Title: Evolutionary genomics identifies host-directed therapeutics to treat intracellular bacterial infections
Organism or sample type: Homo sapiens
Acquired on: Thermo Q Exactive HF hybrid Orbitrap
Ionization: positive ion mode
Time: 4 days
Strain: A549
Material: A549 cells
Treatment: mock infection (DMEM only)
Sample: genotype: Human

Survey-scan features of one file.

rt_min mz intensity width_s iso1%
8.55 168.065 3.1e5 4 -
8.55 342.166 3.1e5 4 -
8.56 114.066 2.5e6 9 -
8.56 100.076 2.3e6 11 -
8.56 84.044 1.6e6 1 -
8.56 89.075 1.5e6 2 -
8.56 107.086 1.1e6 4 -
8.56 286.151 1.1e6 3 17
8.56 267.109 8.4e5 3 -
8.56 225.084 4.9e5 4 -
8.56 632.313 4.7e5 5 69
8.56 345.249 4.0e5 3 -
8.56 229.118 3.7e5 11 -
8.56 479.764 2.9e5 4 -
8.57 88.069 2.4e6 1 -
8.57 156.150 8.8e5 3 -
8.57 325.204 2.6e6 2 12
8.57 320.172 1.2e6 2 -
8.57 315.203 5.2e5 4 -
8.57 342.155 5.0e5 4 -
8.57 327.166 5.0e5 6 -
8.57 359.265 4.9e5 4 -
8.57 324.197 4.1e5 2 -
8.57 191.040 3.0e5 3 -
8.57 193.132 2.6e5 4 -
8.58 232.129 2.0e6 4 10
8.58 173.084 7.8e5 4 -
8.58 334.191 6.8e5 3 -
8.58 101.071 6.1e5 3 -
8.58 148.074 6.0e5 3 -
8.58 320.159 4.8e5 3 -
8.58 156.079 4.2e5 4 -
8.58 530.219 4.1e5 3 -
8.58 190.064 3.7e5 3 -
8.58 254.111 3.6e5 2 -
8.58 171.076 3.4e5 4 -
8.58 225.169 2.7e5 2 -
8.58 399.187 2.6e5 4 -
8.59 384.150 2.4e6 4 -
8.59 87.063 2.2e6 4 -
8.59 104.107 2.0e6 2 -
8.59 535.250 1.3e6 3 27
8.59 298.177 8.0e5 3 -
8.59 366.139 6.6e5 4 -
8.59 133.069 6.2e5 3 -
8.59 83.060 5.5e5 5 -
8.59 341.101 2.6e5 2 -
8.59 106.102 1.4e6 4 -
8.59 153.105 1.3e6 4 -
8.59 303.208 1.2e6 3 -
8.59 150.095 5.5e5 4 -
8.59 159.030 2.8e5 29 -
8.59 214.146 2.4e5 6 -
8.60 325.190 7.4e5 3 -
8.61 291.118 1.4e6 3 -
8.61 74.096 1.3e6 34 -
8.61 303.145 1.3e6 4 -
8.61 248.113 1.3e6 3 -
8.61 247.058 1.3e6 2 -
8.61 114.091 9.8e5 125 -
8.61 146.165 3.7e5 5 -
8.61 210.058 3.5e5 20 -
8.61 460.205 1.0e6 2 -
8.61 256.948 9.9e5 3 -
8.61 259.279 9.4e5 3 -
8.61 663.235 9.3e5 2 -
8.61 198.124 8.1e5 5 -
8.61 431.192 7.6e5 1 -
8.61 218.150 7.5e5 3 -
8.61 204.106 6.5e5 6 -
8.61 64.778 6.4e5 3 -
8.61 745.661 5.2e5 3 -
8.61 70.022 5.0e5 3 -
8.61 621.336 3.9e5 3 -
8.61 180.159 3.9e5 43 -
8.61 278.161 3.1e5 7 -
8.61 71.073 2.8e5 3 -
8.62 296.066 2.0e6 3 -
8.62 125.000 1.3e6 4 -
8.62 64.777 9.0e5 3 -
8.62 389.179 7.0e5 2 -
8.62 221.019 6.9e5 2 -
8.62 316.163 5.3e5 2 -
8.62 387.271 4.6e5 5 -
8.62 70.023 4.1e5 2 -
8.62 417.209 3.6e5 2 -
8.62 224.201 3.0e5 20 -
8.63 284.106 5.2e5 4 -
8.63 210.580 4.6e5 4 -
8.63 152.095 2.7e5 4 -
8.64 601.161 2.4e6 4 -
8.64 405.209 1.2e6 4 -
8.64 346.009 6.8e5 4 -
8.64 416.225 5.2e5 2 -
8.65 214.146 3.1e5 7 -
8.65 77.039 4.9e5 5 -
8.66 473.177 1.8e6 3 -
8.66 216.095 4.0e5 7 -
8.67 304.066 2.2e6 3 -
8.67 427.119 2.2e6 3 19
